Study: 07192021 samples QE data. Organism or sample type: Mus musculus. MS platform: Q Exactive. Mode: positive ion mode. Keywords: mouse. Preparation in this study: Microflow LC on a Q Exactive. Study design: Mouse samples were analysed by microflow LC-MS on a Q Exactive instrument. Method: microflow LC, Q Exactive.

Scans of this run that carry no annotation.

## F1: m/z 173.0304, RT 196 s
99.0034 (9%),
122.0193 (55%),
132.0037 (44%),
150.0144 (100%)

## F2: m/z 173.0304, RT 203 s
99.0034 (9%),
122.0194 (56%),
132.0038 (44%),
150.0144 (100%)

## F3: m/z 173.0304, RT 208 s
99.0034 (10%),
122.0194 (58%),
132.0038 (42%),
150.0144 (100%)

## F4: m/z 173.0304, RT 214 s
99.0034 (8%),
122.0194 (57%),
132.0037 (43%),
150.0144 (100%)

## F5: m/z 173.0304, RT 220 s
99.0034 (9%),
122.0194 (59%),
132.0037 (42%),
150.0143 (100%)

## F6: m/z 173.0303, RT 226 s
99.0034 (7%),
122.0193 (56%),
132.0037 (42%),
150.0143 (100%)

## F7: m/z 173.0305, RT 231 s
99.0034 (9%),
122.0194 (59%),
132.0037 (44%),
150.0144 (100%)

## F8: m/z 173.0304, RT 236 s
99.0034 (8%),
122.0194 (56%),
132.0038 (44%),
150.0144 (100%)

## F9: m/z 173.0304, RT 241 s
99.0034 (9%),
122.0194 (59%),
132.0037 (42%),
150.0144 (100%)

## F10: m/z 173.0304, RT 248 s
99.0033 (10%),
122.0193 (57%),
132.0037 (44%),
150.0143 (100%)

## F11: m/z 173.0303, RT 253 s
99.0034 (8%),
122.0193 (62%),
132.0037 (42%),
150.0143 (100%)

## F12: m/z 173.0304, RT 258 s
99.0034 (9%),
122.0194 (58%),
132.0037 (44%),
150.0144 (100%)

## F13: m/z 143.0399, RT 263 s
56.9653 (8%),
70.0129 (31%),
79.0181 (100%),
88.0233 (34%),
120.0237 (8%)

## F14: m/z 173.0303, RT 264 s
99.0034 (9%),
122.0193 (59%),
132.0037 (43%),
150.0144 (100%)

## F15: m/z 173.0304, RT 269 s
99.0034 (9%),
122.0194 (60%),
132.0037 (42%),
150.0144 (100%)

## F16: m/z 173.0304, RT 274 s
99.0034 (10%),
122.0193 (62%),
132.0037 (45%),
150.0143 (100%)

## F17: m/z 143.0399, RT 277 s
56.9653 (8%),
70.0129 (33%),
79.0181 (100%),
88.0233 (33%),
120.0237 (8%)

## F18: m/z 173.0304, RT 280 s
99.0034 (8%),
122.0193 (59%),
132.0037 (42%),
150.0143 (100%)

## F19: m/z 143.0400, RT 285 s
56.9653 (8%),
70.0130 (34%),
79.0181 (100%),
88.0233 (32%),
120.0237 (6%)

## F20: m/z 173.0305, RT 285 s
99.0033 (8%),
122.0194 (57%),
132.0037 (43%),
150.0143 (100%)

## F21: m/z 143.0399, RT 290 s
56.9653 (8%),
70.0129 (34%),
79.0181 (100%),
88.0233 (31%),
120.0237 (6%)

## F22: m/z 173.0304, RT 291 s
99.0034 (9%),
122.0194 (58%),
132.0037 (39%),
150.0144 (100%)

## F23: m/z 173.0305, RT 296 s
99.0034 (9%),
122.0194 (60%),
132.0038 (41%),
150.0144 (100%)

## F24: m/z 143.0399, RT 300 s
56.9653 (9%),
70.0130 (35%),
79.0181 (100%),
88.0233 (32%),
120.0237 (7%)

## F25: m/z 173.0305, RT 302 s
99.0034 (9%),
122.0194 (62%),
132.0037 (45%),
150.0144 (100%)

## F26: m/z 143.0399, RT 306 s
56.9653 (8%),
70.0129 (35%),
79.0181 (100%),
88.0233 (33%),
120.0237 (6%)

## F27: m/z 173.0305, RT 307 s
99.0033 (8%),
122.0193 (60%),
132.0037 (43%),
150.0143 (100%)

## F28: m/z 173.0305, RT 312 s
99.0034 (9%),
122.0194 (58%),
132.0038 (44%),
150.0144 (100%)

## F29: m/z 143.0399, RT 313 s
56.9653 (8%),
70.0129 (36%),
79.0181 (100%),
88.0233 (31%),
120.0237 (5%)

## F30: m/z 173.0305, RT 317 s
99.0034 (9%),
122.0194 (62%),
132.0037 (42%),
150.0144 (100%)

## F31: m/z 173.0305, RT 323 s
99.0034 (8%),
122.0194 (56%),
132.0037 (41%),
150.0144 (100%)

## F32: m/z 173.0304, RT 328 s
99.0034 (8%),
122.0194 (55%),
132.0037 (40%),
150.0143 (100%)

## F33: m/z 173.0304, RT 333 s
99.0034 (9%),
122.0194 (60%),
132.0037 (44%),
150.0144 (100%)

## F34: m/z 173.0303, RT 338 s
99.0034 (8%),
122.0194 (58%),
132.0038 (44%),
150.0144 (100%)

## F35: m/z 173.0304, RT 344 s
99.0034 (10%),
122.0194 (62%),
132.0037 (45%),
150.0144 (100%)

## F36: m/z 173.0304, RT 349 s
99.0034 (8%),
122.0193 (56%),
132.0037 (41%),
150.0143 (100%)

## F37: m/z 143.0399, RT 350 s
56.9653 (9%),
70.0130 (38%),
79.0181 (100%),
88.0233 (29%),
120.0237 (4%)

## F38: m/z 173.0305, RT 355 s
99.0033 (10%),
122.0193 (59%),
132.0037 (43%),
150.0143 (100%)

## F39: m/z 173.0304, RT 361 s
99.0033 (8%),
122.0194 (61%),
132.0037 (42%),
150.0144 (100%)

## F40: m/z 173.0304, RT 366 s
99.0034 (9%),
122.0193 (62%),
132.0037 (46%),
150.0143 (100%)

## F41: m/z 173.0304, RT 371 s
99.0034 (9%),
122.0194 (60%),
132.0037 (43%),
150.0144 (100%)

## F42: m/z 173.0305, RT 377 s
99.0034 (10%),
122.0193 (56%),
132.0037 (43%),
150.0144 (100%)

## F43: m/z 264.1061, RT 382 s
223.0639 (71%),
225.0432 (100%),
227.0225 (23%)

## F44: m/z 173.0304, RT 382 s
99.0033 (9%),
122.0193 (63%),
132.0037 (44%),
150.0143 (100%)

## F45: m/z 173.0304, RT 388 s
99.0033 (9%),
122.0193 (58%),
132.0037 (44%),
150.0143 (100%)

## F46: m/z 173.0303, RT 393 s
99.0034 (8%),
122.0194 (57%),
132.0038 (42%),
150.0144 (100%)

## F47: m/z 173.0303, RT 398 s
99.0033 (9%),
122.0194 (64%),
132.0037 (43%),
150.0144 (100%)

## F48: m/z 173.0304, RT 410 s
99.0034 (9%),
122.0194 (61%),
132.0037 (43%),
150.0144 (100%)

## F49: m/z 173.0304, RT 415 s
99.0034 (9%),
122.0194 (58%),
132.0037 (43%),
150.0144 (100%)

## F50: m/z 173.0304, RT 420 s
99.0034 (10%),
122.0194 (58%),
132.0038 (44%),
150.0144 (100%)

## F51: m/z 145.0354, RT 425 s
72.0093 (4%),
81.0145 (19%),
90.0197 (9%),
97.0077 (5%),
100.1122 (15%),
104.0087 (7%),
121.9663 (6%),
122.0194 (100%),
145.0355 (4%)

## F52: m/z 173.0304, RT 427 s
99.0034 (8%),
122.0194 (56%),
132.0038 (41%),
150.0144 (100%)

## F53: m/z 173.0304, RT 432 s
99.0033 (9%),
122.0194 (56%),
132.0037 (42%),
150.0144 (100%)

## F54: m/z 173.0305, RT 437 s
99.0034 (8%),
122.0194 (57%),
132.0038 (43%),
150.0144 (100%)

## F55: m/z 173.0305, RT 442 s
99.0034 (9%),
122.0194 (58%),
132.0038 (42%),
150.0144 (100%)

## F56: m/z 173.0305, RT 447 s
99.0034 (9%),
122.0194 (58%),
132.0037 (45%),
150.0144 (100%)

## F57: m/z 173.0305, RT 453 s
99.0034 (10%),
122.0194 (56%),
132.0038 (41%),
150.0143 (100%),
173.0303 (4%)

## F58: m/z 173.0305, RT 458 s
99.0034 (8%),
122.0193 (58%),
132.0037 (41%),
150.0143 (100%)

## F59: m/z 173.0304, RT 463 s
99.0034 (10%),
122.0194 (54%),
132.0038 (41%),
150.0144 (100%),
173.0304 (4%)

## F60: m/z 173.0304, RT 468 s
99.0033 (9%),
122.0194 (63%),
132.0037 (43%),
150.0144 (100%),
173.0303 (4%)

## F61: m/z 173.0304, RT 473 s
99.0034 (9%),
122.0194 (62%),
132.0038 (42%),
150.0144 (100%),
173.0305 (4%)

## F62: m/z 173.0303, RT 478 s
99.0034 (10%),
122.0194 (60%),
132.0037 (42%),
150.0143 (100%),
173.0305 (4%)

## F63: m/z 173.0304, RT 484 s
99.0034 (9%),
122.0194 (60%),
132.0038 (44%),
150.0144 (100%),
173.0303 (4%)

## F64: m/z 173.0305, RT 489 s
99.0033 (9%),
122.0193 (58%),
132.0037 (43%),
150.0143 (100%),
173.0303 (4%)

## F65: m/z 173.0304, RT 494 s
99.0034 (9%),
122.0194 (60%),
132.0038 (42%),
150.0144 (100%),
173.0303 (4%)

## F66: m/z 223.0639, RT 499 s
140.9618 (4%),
149.0236 (5%),
158.9707 (12%),
176.9807 (78%),
181.9858 (16%),
194.9912 (7%),
199.9966 (100%),
223.0639 (19%)

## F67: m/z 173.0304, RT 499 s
99.0034 (10%),
122.0193 (61%),
132.0037 (45%),
150.0143 (100%),
173.0303 (4%)

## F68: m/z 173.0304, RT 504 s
99.0034 (9%),
122.0193 (61%),
132.0037 (43%),
150.0143 (100%),
173.0304 (5%)

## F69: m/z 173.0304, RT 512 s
99.0034 (9%),
122.0194 (62%),
132.0038 (43%),
150.0144 (100%),
173.0306 (4%)

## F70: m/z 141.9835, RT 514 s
59.9307 (13%),
71.0691 (4%),
96.0805 (4%),
100.9569 (27%),
101.0252 (8%),
113.1072 (9%),
118.9675 (100%),
141.9837 (8%)

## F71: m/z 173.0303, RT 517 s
99.0034 (8%),
122.0194 (58%),
132.0037 (43%),
150.0144 (100%),
173.0303 (4%)

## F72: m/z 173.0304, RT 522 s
99.0034 (9%),
122.0193 (61%),
132.0037 (42%),
150.0143 (100%),
173.0305 (5%)

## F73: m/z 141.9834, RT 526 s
59.9307 (14%),
93.9996 (4%),
97.9488 (5%),
100.9569 (19%),
113.1072 (11%),
118.9675 (100%),
121.8795 (5%),
133.0506 (5%),
141.9831 (10%)

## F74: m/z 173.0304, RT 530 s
99.0034 (9%),
122.0194 (58%),
132.0038 (45%),
150.0144 (100%),
173.0303 (5%)

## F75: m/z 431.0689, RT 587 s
73.0472 (47%),
91.0575 (100%),
93.0366 (4%),
114.0736 (10%),
344.9768 (50%),
415.0385 (11%)

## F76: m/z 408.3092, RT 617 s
81.0187 (100%),
94.0265 (35%),
108.0422 (8%),
122.0580 (8%),
136.0735 (11%),
150.0891 (13%),
164.1048 (13%),
178.1204 (13%),
192.1357 (11%),
206.1520 (12%),
221.1754 (24%),
236.1625 (9%),
250.1781 (71%),
266.1729 (14%)

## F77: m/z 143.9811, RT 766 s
56.9654 (12%),
70.0130 (28%),
79.0182 (100%),
80.0162 (8%),
88.0233 (43%),
91.0280 (13%),
102.9545 (5%),
120.9651 (22%)

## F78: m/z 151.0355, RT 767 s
77.9990 (14%),
82.0140 (6%),
87.0042 (100%),
96.0094 (10%),
98.0137 (29%),
99.0137 (5%),
100.0245 (20%),
105.0035 (8%),
110.0090 (10%),
110.0201 (14%),
112.9669 (20%),
113.9639 (87%),
128.0194 (48%),
131.9745 (24%)

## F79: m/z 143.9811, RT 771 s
56.9653 (14%),
70.0130 (36%),
79.0182 (100%),
80.0161 (8%),
88.0233 (30%),
91.0280 (13%)

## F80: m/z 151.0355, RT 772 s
77.9989 (11%),
82.0140 (8%),
87.0042 (100%),
96.0094 (7%),
98.0137 (17%),
99.0139 (6%),
100.0244 (29%),
105.0034 (9%),
110.0089 (12%),
110.0201 (13%),
112.9669 (8%),
113.9638 (81%),
128.0194 (61%),
131.9744 (24%)

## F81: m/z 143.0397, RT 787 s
56.9653 (8%),
61.0077 (6%),
70.0129 (51%),
79.0180 (100%),
88.0232 (16%)

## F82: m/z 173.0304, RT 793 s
99.0034 (8%),
122.0194 (59%),
132.0038 (41%),
150.0144 (100%)

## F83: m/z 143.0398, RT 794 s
56.9654 (8%),
61.0078 (4%),
70.0130 (42%),
79.0182 (100%),
88.0233 (24%),
120.0237 (5%)

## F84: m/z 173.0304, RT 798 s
99.0034 (9%),
122.0193 (59%),
132.0037 (44%),
149.9406 (5%),
150.0143 (100%)

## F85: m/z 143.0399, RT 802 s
56.9653 (8%),
70.0130 (35%),
79.0181 (100%),
88.0233 (31%),
120.0238 (8%)

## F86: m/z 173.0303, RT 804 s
99.0035 (8%),
122.0194 (60%),
132.0038 (43%),
149.9407 (4%),
150.0144 (100%)

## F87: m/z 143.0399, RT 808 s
56.9654 (8%),
70.0130 (32%),
79.0182 (100%),
88.0233 (35%),
120.0238 (10%)

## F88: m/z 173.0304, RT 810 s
99.0034 (8%),
122.0194 (57%),
132.0038 (41%),
149.9408 (6%),
150.0144 (100%)

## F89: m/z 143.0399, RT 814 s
56.9654 (9%),
70.0130 (30%),
79.0182 (100%),
88.0233 (40%),
120.0238 (21%)

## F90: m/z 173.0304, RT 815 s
99.0034 (8%),
122.0194 (63%),
132.0037 (44%),
149.9407 (6%),
150.0144 (100%)

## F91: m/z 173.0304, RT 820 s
99.0035 (9%),
122.0194 (61%),
132.0038 (45%),
149.9407 (6%),
150.0145 (100%)

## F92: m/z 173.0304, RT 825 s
99.0034 (8%),
122.0194 (61%),
131.9302 (4%),
132.0038 (45%),
149.9406 (8%),
150.0144 (100%)

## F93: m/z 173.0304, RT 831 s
99.0034 (9%),
122.0194 (59%),
131.9298 (5%),
132.0038 (46%),
149.9406 (7%),
150.0144 (100%)

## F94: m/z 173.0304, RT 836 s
99.0034 (10%),
122.0194 (61%),
131.9302 (5%),
132.0038 (44%),
149.9406 (7%),
150.0144 (100%)
